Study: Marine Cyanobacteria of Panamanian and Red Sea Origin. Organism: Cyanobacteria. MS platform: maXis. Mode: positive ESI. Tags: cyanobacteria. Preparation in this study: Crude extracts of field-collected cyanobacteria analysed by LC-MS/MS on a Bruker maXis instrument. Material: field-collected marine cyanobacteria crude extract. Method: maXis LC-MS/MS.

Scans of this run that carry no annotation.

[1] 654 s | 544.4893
544.4860:100 542.4662:65 207.0641:21 185.0798:17 139.0758:16 286.2491:15 281.1364:14 370.2516:12 167.0757:11 483.4008:11 225.0738:10 482.3811:10 179.0675:10 258.1334:9 541.3566:9 355.2073:9 412.2712:8 188.1156:8 420.2892:8 529.7440:7 274.2429:7 434.2471:7 541.3854:7 159.1008:7 163.0731:7 511.3002:7 134.0955:7 274.1804:7

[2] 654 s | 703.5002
703.4930:100 671.4719:8 195.1023:7 463.3037:7 701.3912:7 464.3184:7 597.2085:7 154.1262:6 157.1382:6 381.2928:6 428.0839:6 575.0848:6 658.3620:6 150.1377:6 694.4337:5 362.2018:5 151.1102:5 374.2073:5 689.4940:5 311.3069:5 701.4616:4 363.2191:4 689.4081:4 485.2420:4

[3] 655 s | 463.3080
463.3013:100 461.4882:6 105.0683:5 460.4199:5 444.3673:3 461.4073:3 351.1677:3 358.8049:3 310.2543:3 335.1764:3 252.1781:3 448.4501:3 147.1153:2 445.3768:2 427.3655:2 187.1064:2 391.3943:2

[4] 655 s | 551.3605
551.3535:100 549.3373:82 207.0651:24 167.0688:16 377.1926:13 185.0812:12 225.0766:11 251.0895:8 548.3905:8 139.0747:8 105.0729:8 549.5035:8 183.0644:7 548.5004:7 261.1126:7 437.2178:7 489.3182:7 208.0702:6 379.2156:6 305.1656:6 135.1131:6 265.0765:5 448.2775:5 491.3301:5 227.1524:5 398.2827:5 122.0640:5 152.1107:5

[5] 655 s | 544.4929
544.4863:100 542.4777:19 105.0700:11 355.2069:10 185.0835:10 179.0717:8 411.2710:8 432.2300:7 440.4129:6 482.3793:5 306.8099:5 441.4276:5 541.4441:5 120.0487:5 281.1341:5 541.5112:4 225.0755:4 306.2493:4 216.1827:4 525.4225:4 187.1539:4 486.9797:4 451.8934:4 161.0579:4 264.1293:4 247.1263:4 311.1492:4 243.1929:3

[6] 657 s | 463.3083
463.3030:100 141.0514:3 351.1778:3 461.4145:2 461.4854:2 335.2676:1 448.7199:1 105.0738:1 353.1894:1

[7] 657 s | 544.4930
544.4871:100 542.4729:22 264.1234:6 441.4279:5 105.0726:5 542.3710:5 434.2481:4 357.2231:4 225.0741:4 243.1305:3 411.2668:3 541.4559:3 390.3168:3 248.0861:3 402.4081:3 128.0778:3 139.0787:3 328.1682:3 287.2600:3 288.2630:3 245.0993:3 440.4228:3 121.1055:2 542.0721:2 329.2260:2 181.0901:2 207.0683:2 149.1319:2

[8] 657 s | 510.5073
510.5030:100 508.4843:34 507.4694:20 440.4278:16 150.1304:12 491.4379:11 438.4191:10 507.3717:10 188.1048:8 209.2161:8 467.3539:8 97.0971:8 283.1171:8 134.0959:7 189.1589:7 507.7056:7 464.4190:7 508.3794:7 249.1249:7 491.3923:7 239.1699:6 371.2616:6 200.1472:6 495.4415:6 382.3447:6 238.1722:5 508.3633:5 490.3887:5

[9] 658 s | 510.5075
510.5033:100 508.4836:29 507.4779:15 440.4212:13 467.3510:10 507.3824:9 183.1169:8 342.3146:8 305.2622:7 370.3442:6 52.9284:6 508.2607:6 216.1860:5 310.3116:5 201.0306:5 257.1709:5 240.1783:5 491.3545:5 182.1144:5 262.1703:5 105.0737:5 441.4336:4 508.3866:4 491.1686:4 172.1142:4 495.4403:4 311.3197:4 461.4281:4

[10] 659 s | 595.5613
595.5556:100 593.4706:7 592.4926:7 593.4027:6 311.2973:5 576.5777:5 592.2231:5 592.5471:5 593.4865:4 106.0734:4 203.1484:4 105.0671:4 313.2997:4 133.1011:3 576.5211:3 581.3751:3 415.3754:3 221.1120:3 259.1588:3 124.0765:3 311.2423:3 331.2312:3 312.3098:3 420.2291:3 578.4633:3 592.3793:3 131.0891:3 161.0947:3

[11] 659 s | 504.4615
504.4560:100 502.4369:23 393.2267:21 105.0698:20 501.4182:17 163.1459:16 502.4998:15 501.4854:14 279.0865:13 501.3733:13 106.0746:10 501.5173:10 218.1235:10 467.3484:10 298.2220:9 317.2998:9 269.1529:7 183.1087:7 489.3827:6

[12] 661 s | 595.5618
595.5543:100 592.3887:9 593.2208:7 213.1500:6 105.0674:5 337.2852:5 593.4410:5 592.5320:5 593.4948:5 579.4469:5 234.2203:5 193.1562:4 312.2965:4 311.2925:4 593.3954:4 203.1790:3 532.9085:3 168.1369:3 572.8613:3 137.1368:3 251.0967:3 462.7867:3 275.1743:3 523.3381:3 94.0835:3 95.0848:3 91.0508:3 123.0816:3
